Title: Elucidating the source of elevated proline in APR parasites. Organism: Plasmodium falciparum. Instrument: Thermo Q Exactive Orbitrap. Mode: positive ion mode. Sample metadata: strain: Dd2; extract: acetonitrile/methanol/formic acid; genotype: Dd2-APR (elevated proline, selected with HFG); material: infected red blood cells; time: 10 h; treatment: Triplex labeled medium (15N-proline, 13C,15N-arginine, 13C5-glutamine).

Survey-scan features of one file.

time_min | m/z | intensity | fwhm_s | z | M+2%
8.74 | 159.969 | 1.4e6 | 4 | 1 | -
8.77 | 144.982 | 2.9e6 | 5 | 1 | 42
8.78 | 84.960 | 3.0e6 | 3 | - | -
8.79 | 125.986 | 1.1e7 | 12 | - | -
8.79 | 167.013 | 6.1e6 | 11 | 1 | 1
8.79 | 143.997 | 3.9e6 | 9 | 1 | 1
8.79 | 118.087 | 2.0e6 | 1 | - | -
8.81 | 162.113 | 1.9e7 | 5 | 1 | -
8.81 | 163.116 | 1.5e6 | 5 | - | -
8.81 | 188.128 | 3.2e6 | 4 | 1 | -
8.81 | 84.960 | 2.6e6 | 1 | - | -
8.87 | 118.065 | 1.2e6 | 38 | - | -
8.88 | 131.118 | 1.4e7 | 4 | 1 | -
8.89 | 100.076 | 1.3e7 | 11 | - | -
8.91 | 144.982 | 3.3e6 | 1 | 1 | 45
8.92 | 156.042 | 1.5e6 | 6 | 1 | -
8.92 | 118.086 | 1.1e8 | 5 | 1 | -
8.92 | 84.960 | 1.5e6 | 4 | - | -
8.94 | 140.068 | 4.8e6 | 5 | - | -
8.94 | 257.148 | 2.1e6 | 3 | 1 | -
8.95 | 100.076 | 1.3e7 | 5 | - | -
8.96 | 144.982 | 7.3e6 | 1 | 1 | 46
8.96 | 121.966 | 1.2e6 | 1 | - | -
8.98 | 119.090 | 1.3e6 | 2 | - | -
9.17 | 132.102 | 1.3e6 | 4 | 1 | -
9.17 | 664.117 | 3.4e6 | 6 | 1 | 7
9.18 | 118.086 | 2.2e6 | 5 | - | -
9.18 | 144.102 | 2.8e6 | 5 | 1 | -
9.18 | 177.120 | 1.1e8 | 5 | 1 | -
9.18 | 175.119 | 2.4e7 | 5 | 1 | 3
9.18 | 123.055 | 1.8e6 | 1 | - | -
9.18 | 130.098 | 1.3e6 | 4 | - | -
9.19 | 178.117 | 1.2e6 | 5 | 1 | -
9.20 | 125.986 | 2.1e6 | 7 | - | -
9.20 | 100.076 | 1.3e7 | 14 | - | -
9.22 | 123.055 | 2.1e6 | 2 | - | -
9.24 | 123.055 | 2.2e6 | 2 | - | -
9.27 | 156.077 | 3.3e7 | 7 | 1 | -
9.27 | 100.076 | 1.3e7 | 1 | - | -
9.27 | 123.055 | 2.2e6 | 2 | 1 | -
9.28 | 110.071 | 7.0e6 | 7 | 1 | -
9.28 | 157.080 | 2.1e6 | 7 | - | -
9.28 | 178.059 | 2.1e6 | 7 | - | -
9.29 | 135.098 | 2.6e6 | 1 | - | -
9.30 | 125.986 | 1.6e6 | 2 | - | -
9.31 | 116.071 | 1.2e6 | 2 | - | -
9.31 | 100.076 | 1.3e7 | 6 | - | -
9.32 | 116.071 | 1.5e6 | 3 | - | -
9.32 | 118.071 | 9.1e6 | 4 | 1 | -
9.32 | 135.098 | 5.6e6 | 3 | - | -
9.32 | 117.087 | 2.2e6 | 4 | 1 | -
9.33 | 125.986 | 1.6e6 | 7 | - | -
9.33 | 100.076 | 1.3e7 | 1 | - | -
9.35 | 227.114 | 1.7e6 | 4 | - | -
9.36 | 72.081 | 2.0e6 | 1 | - | -
9.38 | 100.076 | 1.2e7 | 1 | - | -
9.39 | 123.055 | 2.2e6 | 5 | - | -
9.40 | 72.081 | 5.6e6 | 3 | - | -
9.41 | 73.078 | 1.8e6 | 6 | 1 | -
9.41 | 89.107 | 2.0e6 | 6 | 1 | 4
9.41 | 90.104 | 1.3e6 | 3 | 1 | -
9.42 | 72.081 | 5.7e6 | 4 | 1 | -
9.42 | 384.188 | 1.2e6 | 6 | - | -
9.43 | 169.095 | 1.3e6 | 4 | - | -
9.43 | 147.113 | 2.0e7 | 4 | 1 | -
9.43 | 130.087 | 1.9e7 | 4 | 1 | -
9.43 | 84.081 | 1.7e6 | 3 | 1 | -
9.43 | 131.090 | 1.3e6 | 3 | 1 | -
9.44 | 309.166 | 2.9e6 | 5 | 1 | 2
9.44 | 118.071 | 1.2e6 | 3 | - | -
9.44 | 331.148 | 1.2e6 | 5 | 1 | -
9.47 | 229.155 | 4.2e6 | 5 | - | -
9.47 | 125.986 | 1.4e6 | 8 | - | -
9.49 | 100.076 | 1.3e7 | 1 | - | -
9.49 | 213.099 | 1.1e7 | 5 | 1 | -
9.50 | 72.081 | 2.1e6 | 2 | - | -
9.52 | 123.055 | 1.7e6 | 2 | - | -
9.56 | 123.055 | 1.7e6 | 4 | - | -
9.59 | 125.986 | 1.3e6 | 2 | - | -
9.59 | 144.102 | 1.6e6 | 4 | 1 | -
9.66 | 265.112 | 2.1e7 | 5 | 1 | 1
9.66 | 122.071 | 1.2e7 | 5 | 1 | -
9.66 | 144.048 | 4.1e6 | 5 | 1 | 5
9.67 | 100.076 | 1.3e7 | 13 | - | -
9.68 | 123.055 | 1.5e6 | 2 | - | -
9.70 | 234.182 | 1.5e6 | 5 | 1 | -
9.79 | 203.151 | 5.3e6 | 4 | 1 | 15
9.80 | 125.986 | 1.2e6 | 3 | - | -
9.81 | 188.176 | 2.9e6 | 7 | 1 | -
9.82 | 125.986 | 1.2e6 | 9 | - | -
9.86 | 100.076 | 1.3e7 | 4 | - | -
9.88 | 100.076 | 1.3e7 | 3 | - | -
9.91 | 241.155 | 2.9e6 | 39 | 1 | -
9.93 | 100.076 | 1.3e7 | 3 | - | -
9.98 | 100.076 | 1.3e7 | 4 | - | -
10.09 | 100.076 | 1.3e7 | 6 | - | -
10.16 | 100.076 | 1.3e7 | 1 | - | -
10.17 | 162.113 | 2.4e6 | 5 | 1 | -
10.17 | 244.166 | 2.4e6 | 5 | 1 | -
10.21 | 100.076 | 1.3e7 | 4 | - | -
10.21 | 399.145 | 5.4e6 | 6 | - | -
10.26 | 229.155 | 2.3e6 | 6 | - | -
10.30 | 100.076 | 1.3e7 | 4 | - | -
10.31 | 175.144 | 2.2e6 | 4 | 1 | -
10.36 | 198.124 | 7.0e6 | 5 | 1 | -
10.36 | 154.134 | 1.7e6 | 4 | 1 | -
10.44 | 100.076 | 1.3e7 | 1 | - | -
10.46 | 100.076 | 1.3e7 | 3 | - | -
10.50 | 258.111 | 1.2e7 | 5 | 1 | 1
10.50 | 280.092 | 2.9e6 | 4 | 1 | 2
10.54 | 100.076 | 1.3e7 | 1 | - | -
10.57 | 100.076 | 1.4e7 | 9 | - | -
10.57 | 112.112 | 4.1e6 | 1 | - | -
10.60 | 146.165 | 1.1e8 | 13 | - | -
10.60 | 129.139 | 2.4e7 | 11 | 1 | -
10.60 | 112.112 | 7.4e6 | 10 | 1 | -
10.60 | 72.081 | 1.9e6 | 3 | - | -
10.60 | 130.136 | 1.6e6 | 13 | - | -
10.60 | 147.162 | 1.6e7 | 13 | 1 | -
10.61 | 147.169 | 7.7e6 | 14 | 1 | 1
10.73 | 100.076 | 1.3e7 | 1 | - | -
10.77 | 100.076 | 1.4e7 | 2 | 1 | -
10.82 | 100.076 | 1.3e7 | 2 | - | -
10.82 | 112.112 | 3.0e6 | 2 | - | -
10.90 | 246.182 | 2.2e6 | 4 | 1 | 1
10.90 | 100.076 | 1.3e7 | 1 | - | -
10.94 | 112.112 | 1.9e6 | 2 | - | -
10.97 | 100.076 | 1.3e7 | 6 | - | -
11.06 | 112.112 | 1.8e6 | 2 | - | -
11.06 | 242.642 | 5.4e6 | 6 | 2 | -
11.11 | 129.139 | 5.3e6 | 9 | - | -
11.16 | 100.076 | 1.3e7 | 3 | - | -
11.19 | 112.112 | 1.3e6 | 4 | 1 | -
11.22 | 100.076 | 1.3e7 | 4 | - | -
11.25 | 129.139 | 3.8e6 | 13 | - | -
11.28 | 100.076 | 1.3e7 | 1 | - | -
11.30 | 189.160 | 1.4e7 | 5 | 1 | -
11.30 | 100.076 | 1.3e7 | 2 | - | -
11.33 | 100.076 | 1.3e7 | 2 | - | -
11.43 | 100.076 | 1.3e7 | 2 | - | -
11.48 | 100.076 | 1.3e7 | 2 | - | -
11.49 | 100.076 | 1.3e7 | 4 | - | -
11.53 | 179.129 | 1.0e7 | 5 | 2 | -
11.53 | 357.250 | 7.3e6 | 6 | 1 | -
11.53 | 129.139 | 2.1e6 | 4 | - | -
11.55 | 100.076 | 1.3e7 | 2 | - | -
11.58 | 129.139 | 1.8e6 | 6 | - | -
11.61 | 100.076 | 1.3e7 | 3 | - | -
11.62 | 389.122 | 1.6e6 | 12 | 1 | -
11.63 | 184.074 | 5.1e7 | 20 | 1 | -
11.63 | 206.056 | 5.5e6 | 21 | - | -
11.65 | 367.140 | 1.7e6 | 11 | - | -
11.75 | 100.076 | 1.3e7 | 2 | - | -
11.75 | 129.139 | 1.5e6 | 4 | - | -
11.80 | 369.250 | 1.6e6 | 6 | 1 | 3
11.80 | 129.139 | 1.4e6 | 4 | - | -
11.80 | 185.129 | 2.4e6 | 6 | 2 | -
11.86 | 129.139 | 1.3e6 | 7 | - | -
11.87 | 100.076 | 1.3e7 | 7 | - | -
11.88 | 100.076 | 1.3e7 | 1 | - | -
11.96 | 100.076 | 1.3e7 | 1 | - | -
12.00 | 129.139 | 1.3e6 | 11 | - | -
12.22 | 100.076 | 1.3e7 | 2 | 1 | -
12.26 | 100.076 | 1.3e7 | 2 | - | -
12.35 | 100.076 | 1.3e7 | 3 | - | -
12.51 | 100.076 | 1.3e7 | 10 | - | -
12.71 | 100.076 | 1.3e7 | 6 | - | -
12.78 | 100.076 | 1.3e7 | 7 | - | -
12.90 | 100.076 | 1.3e7 | 4 | - | -
12.95 | 100.076 | 1.3e7 | 1 | - | -
13.16 | 100.076 | 1.3e7 | 3 | - | -
13.19 | 100.076 | 1.3e7 | 3 | - | -
13.40 | 100.076 | 1.3e7 | 7 | - | -
13.53 | 100.076 | 1.3e7 | 2 | - | -
13.63 | 100.076 | 1.3e7 | 3 | - | -
13.69 | 100.076 | 1.2e7 | 1 | - | -
13.73 | 100.076 | 1.1e7 | 1 | - | -
13.93 | 721.146 | 1.9e6 | 13 | - | -
13.94 | 721.385 | 1.6e6 | 18 | - | -
13.95 | 721.241 | 2.3e6 | 17 | - | -
13.96 | 757.303 | 1.9e6 | 19 | - | -
13.97 | 757.153 | 1.8e6 | 11 | - | -
13.99 | 757.203 | 1.7e6 | 18 | - | -
13.99 | 757.453 | 1.3e6 | 6 | - | -
13.99 | 721.194 | 2.1e6 | 15 | 1 | -
14.00 | 721.289 | 2.2e6 | 18 | - | -
14.01 | 757.403 | 1.8e6 | 15 | - | -
14.02 | 757.253 | 2.0e6 | 23 | - | -
14.02 | 757.353 | 1.7e6 | 19 | - | -
14.05 | 721.337 | 2.2e6 | 17 | - | -
14.38 | 100.076 | 1.0e7 | 2 | - | -
14.50 | 100.076 | 1.1e7 | 8 | - | -
14.60 | 100.076 | 1.1e7 | 7 | - | -
14.73 | 100.076 | 1.1e7 | 1 | - | -
14.77 | 100.076 | 1.1e7 | 3 | - | -
14.84 | 100.076 | 1.2e7 | 1 | - | -
14.92 | 100.076 | 1.2e7 | 2 | - | -
14.94 | 100.076 | 1.2e7 | 2 | - | -
15.11 | 100.076 | 1.2e7 | 2 | - | -
15.16 | 100.076 | 1.2e7 | 3 | - | -
15.26 | 100.076 | 1.3e7 | 2 | 1 | -
15.34 | 100.076 | 1.2e7 | 1 | - | -
15.45 | 100.076 | 1.2e7 | 7 | - | -
15.54 | 100.076 | 1.3e7 | 2 | - | -
15.62 | 100.076 | 1.3e7 | 4 | - | -
15.77 | 100.076 | 1.2e7 | 5 | - | -
15.93 | 100.076 | 1.2e7 | 1 | - | -
